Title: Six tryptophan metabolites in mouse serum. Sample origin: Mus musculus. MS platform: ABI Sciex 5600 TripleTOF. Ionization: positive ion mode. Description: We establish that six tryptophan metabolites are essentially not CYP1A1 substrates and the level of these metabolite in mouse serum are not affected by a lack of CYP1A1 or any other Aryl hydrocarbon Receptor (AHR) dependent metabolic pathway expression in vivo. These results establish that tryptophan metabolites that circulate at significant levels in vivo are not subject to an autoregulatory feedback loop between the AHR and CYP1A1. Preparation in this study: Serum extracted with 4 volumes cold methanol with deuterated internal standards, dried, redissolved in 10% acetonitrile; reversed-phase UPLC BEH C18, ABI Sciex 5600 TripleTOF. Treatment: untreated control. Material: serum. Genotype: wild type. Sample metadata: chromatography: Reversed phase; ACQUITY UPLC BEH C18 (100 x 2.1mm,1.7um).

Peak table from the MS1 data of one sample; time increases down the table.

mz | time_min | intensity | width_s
225.1102 | 5.70 | 1.7e2 | 26
56.9647 | 5.70 | 1.6e2 | 105
586.4156 | 5.70 | 1.5e2 | 38
172.9566 | 5.70 | 1.5e2 | 14
102.0913 | 5.70 | 1.4e2 | 38
209.1161 | 5.70 | 1.3e2 | 17
416.2299 | 5.74 | 6.7e2 | 17
591.3731 | 5.74 | 2.3e2 | 36
315.1457 | 5.74 | 1.9e2 | 14
271.1162 | 5.82 | 1.1e3 | 14
605.3868 | 5.82 | 3.1e2 | 29
743.5185 | 5.82 | 1.7e2 | 31
289.1614 | 5.86 | 6.6e2 | 14
412.2925 | 5.86 | 2.6e2 | 48
869.8108 | 5.90 | 1.9e3 | 10
227.1282 | 5.90 | 1.6e3 | 14
283.1153 | 5.90 | 4.8e2 | 17
468.3208 | 5.90 | 3.8e2 | 36
547.3433 | 5.94 | 1.3e3 | 14
533.3288 | 5.94 | 9.1e2 | 12
445.2780 | 5.94 | 7.4e2 | 19
454.3095 | 5.94 | 4.9e2 | 14
584.4075 | 5.94 | 4.8e2 | 24
267.1193 | 5.94 | 4.3e2 | 17
460.2577 | 5.94 | 3.5e2 | 17
115.9640 | 5.94 | 3.3e2 | 21
56.0121 | 5.94 | 2.9e2 | 21
77.9992 | 5.94 | 2.3e2 | 21
153.0915 | 5.98 | 1.4e3 | 7
113.9630 | 5.98 | 8.7e2 | 276
503.2818 | 5.98 | 4.3e2 | 19
194.1186 | 5.98 | 4.3e2 | 19
393.2982 | 5.98 | 4.1e2 | 21
82.9964 | 5.98 | 4.1e2 | 423
213.0748 | 5.98 | 3.5e2 | 31
314.1638 | 5.98 | 3.3e2 | 14
338.2208 | 5.98 | 3.3e2 | 29
131.9680 | 5.98 | 3.1e2 | 17
114.9705 | 5.98 | 2.9e2 | 36
713.4711 | 5.98 | 2.8e2 | 14
153.0532 | 5.98 | 2.2e2 | 45
227.0892 | 6.02 | 1.6e3 | 14
526.5483 | 6.02 | 9.0e2 | 7
371.2055 | 6.02 | 6.2e2 | 24
517.3005 | 6.02 | 3.7e2 | 12
499.2880 | 6.02 | 3.2e2 | 10
55.0111 | 6.02 | 2.3e2 | 24
575.3399 | 6.06 | 4.8e2 | 19
561.3636 | 6.06 | 2.0e2 | 12
102.0913 | 6.06 | 1.9e2 | 67
279.1783 | 6.10 | 4.1e2 | 10
379.2323 | 6.14 | 1.6e2 | 19
151.0757 | 6.22 | 1.1e3 | 7
183.1015 | 6.22 | 9.5e2 | 14
451.2890 | 6.22 | 1.5e2 | 17
301.0759 | 6.22 | 1.2e2 | 17
556.3739 | 6.22 | 1.1e2 | 26
307.2127 | 6.22 | 1.1e2 | 14
319.1390 | 6.26 | 8.4e2 | 12
512.3490 | 6.26 | 6.6e2 | 10
139.0754 | 6.26 | 6.5e2 | 7
505.3347 | 6.26 | 6.0e2 | 190
605.3873 | 6.26 | 5.5e2 | 10
181.0833 | 6.26 | 5.0e2 | 12
259.1516 | 6.26 | 4.4e2 | 21
239.0909 | 6.26 | 3.9e2 | 19
333.1902 | 6.26 | 3.6e2 | 14
289.2026 | 6.26 | 3.2e2 | 14
500.3782 | 6.26 | 3.2e2 | 12
313.1269 | 6.26 | 3.1e2 | 17
385.2209 | 6.26 | 2.9e2 | 17
371.1036 | 6.26 | 2.6e2 | 12
184.9852 | 6.26 | 2.6e2 | 31
393.2137 | 6.26 | 2.4e2 | 12
641.1511 | 6.26 | 2.4e2 | 24
116.0709 | 6.26 | 2.3e2 | 17
229.1052 | 6.26 | 2.1e2 | 17
371.3205 | 6.26 | 1.6e2 | 17
98.9842 | 6.26 | 1.6e2 | 40
90.5069 | 6.26 | 1.5e2 | 17
357.2250 | 6.26 | 1.5e2 | 14
611.3633 | 6.26 | 1.3e2 | 17
415.2648 | 6.26 | 1.1e2 | 21
341.1205 | 6.30 | 1.2e3 | 14
255.1203 | 6.30 | 1.1e3 | 10
275.1618 | 6.30 | 5.4e2 | 12
197.1171 | 6.30 | 3.8e2 | 12
387.1259 | 6.30 | 3.1e2 | 19
179.1064 | 6.30 | 3.0e2 | 12
347.1355 | 6.30 | 1.7e2 | 12
286.1376 | 6.30 | 1.7e2 | 14
699.4882 | 6.30 | 1.6e2 | 17
358.1982 | 6.30 | 1.5e2 | 33
251.1254 | 6.30 | 1.2e2 | 17
269.0995 | 6.30 | 1.2e2 | 14
156.0422 | 6.30 | 6.8e1 | 17
55.0080 | 6.38 | 3.0e2 | 38
258.1385 | 6.38 | 3.0e2 | 31
305.1577 | 6.42 | 2.0e2 | 29
185.1157 | 6.42 | 1.9e2 | 29
303.8831 | 6.42 | 1.5e2 | 12
261.1316 | 6.42 | 1.4e2 | 38
595.3312 | 6.46 | 4.0e2 | 10
369.1983 | 6.46 | 3.7e2 | 10
241.8845 | 6.46 | 3.3e2 | 17
473.2725 | 6.46 | 3.3e2 | 24
308.0845 | 6.46 | 3.1e2 | 45
184.0582 | 6.46 | 3.0e2 | 17
531.3113 | 6.46 | 2.8e2 | 21
373.1857 | 6.46 | 2.4e2 | 29
289.1279 | 6.46 | 1.8e2 | 29
149.0229 | 6.46 | 1.7e2 | 21
299.1111 | 6.46 | 1.6e2 | 45
155.1072 | 6.46 | 1.6e2 | 19
139.9640 | 6.46 | 1.4e2 | 21
53.8440 | 6.46 | 1.4e2 | 40
181.9248 | 6.46 | 1.3e2 | 19
137.9639 | 6.46 | 1.1e2 | 38
223.0944 | 6.50 | 9.9e2 | 14
204.1236 | 6.50 | 6.4e2 | 12
303.0401 | 6.50 | 2.6e2 | 12
586.4165 | 6.50 | 1.7e2 | 12
110.9602 | 6.50 | 1.1e2 | 26
166.0863 | 6.54 | 1.0e3 | 12
255.0573 | 6.54 | 3.2e2 | 19
503.3188 | 6.54 | 2.8e2 | 67
183.0999 | 6.54 | 2.5e2 | 19
125.0953 | 6.54 | 2.2e2 | 24
215.0896 | 6.54 | 1.4e2 | 26
293.8591 | 6.54 | 1.4e2 | 21
485.3536 | 6.54 | 1.4e2 | 19
655.4237 | 6.54 | 1.3e2 | 14
143.1064 | 6.54 | 1.3e2 | 17
237.1095 | 6.54 | 1.2e2 | 21
316.2121 | 6.57 | 1.7e3 | 12
360.2105 | 6.57 | 5.9e2 | 10
169.0850 | 6.57 | 2.4e2 | 12
108.0802 | 6.57 | 1.2e2 | 81
255.1200 | 6.61 | 1.9e3 | 10
197.1167 | 6.61 | 1.6e3 | 7
315.1777 | 6.61 | 1.6e3 | 437
489.3025 | 6.61 | 7.5e2 | 204
130.0648 | 6.61 | 6.8e2 | 12
188.0706 | 6.61 | 5.6e2 | 24
721.4276 | 6.61 | 4.2e2 | 12
377.2144 | 6.61 | 4.2e2 | 12
236.1655 | 6.61 | 4.1e2 | 12
287.1463 | 6.61 | 2.8e2 | 78
234.9446 | 6.61 | 2.0e2 | 21
56.9644 | 6.61 | 1.9e2 | 21
221.1528 | 6.61 | 1.8e2 | 14
244.1241 | 6.61 | 1.8e2 | 21
412.2899 | 6.61 | 1.8e2 | 50
423.2956 | 6.61 | 1.7e2 | 26
506.3394 | 6.61 | 1.6e2 | 38
100.9555 | 6.61 | 1.6e2 | 45
89.5058 | 6.61 | 1.5e2 | 12
201.0739 | 6.61 | 1.1e2 | 21
108.9615 | 6.61 | 9.8e1 | 33
243.0871 | 6.61 | 9.6e1 | 21
611.4015 | 6.65 | 4.2e2 | 40
126.9651 | 6.65 | 3.9e2 | 62
330.1980 | 6.65 | 3.9e2 | 26
561.3261 | 6.65 | 3.4e2 | 21
345.1880 | 6.65 | 3.2e2 | 24
251.1253 | 6.65 | 2.7e2 | 12
500.3753 | 6.65 | 2.5e2 | 12
297.1314 | 6.65 | 2.4e2 | 19
109.1006 | 6.65 | 2.4e2 | 10
558.4170 | 6.65 | 2.1e2 | 21
495.3166 | 6.65 | 1.8e2 | 38
437.2744 | 6.65 | 1.8e2 | 21
69.0137 | 6.65 | 1.4e2 | 50
59.0489 | 6.65 | 1.2e2 | 21
62.0239 | 6.65 | 1.2e2 | 24
331.1388 | 6.69 | 3.4e2 | 10
167.1054 | 6.69 | 2.1e2 | 19
341.0947 | 6.69 | 1.6e2 | 10
229.0991 | 6.73 | 5.4e2 | 10
207.0991 | 6.77 | 1.4e2 | 38
586.4152 | 6.77 | 1.4e2 | 14
223.1320 | 6.77 | 1.3e2 | 26
185.1165 | 6.77 | 1.1e2 | 14
257.0702 | 6.81 | 1.4e3 | 10
263.0863 | 6.81 | 1.1e3 | 14
239.0882 | 6.81 | 6.0e2 | 12
337.2226 | 6.81 | 5.6e2 | 31
368.2662 | 6.81 | 5.4e2 | 12
442.3363 | 6.81 | 5.4e2 | 10
344.1789 | 6.81 | 3.5e2 | 7
490.3078 | 6.81 | 3.5e2 | 10
445.2395 | 6.81 | 3.4e2 | 31
83.9965 | 6.81 | 3.3e2 | 95
379.2354 | 6.81 | 3.0e2 | 7
171.9929 | 6.81 | 2.5e2 | 33
424.2895 | 6.81 | 2.4e2 | 21
369.1934 | 6.81 | 2.1e2 | 29
303.1419 | 6.81 | 2.1e2 | 71
336.1292 | 6.81 | 2.1e2 | 48
460.2625 | 6.81 | 2.0e2 | 29
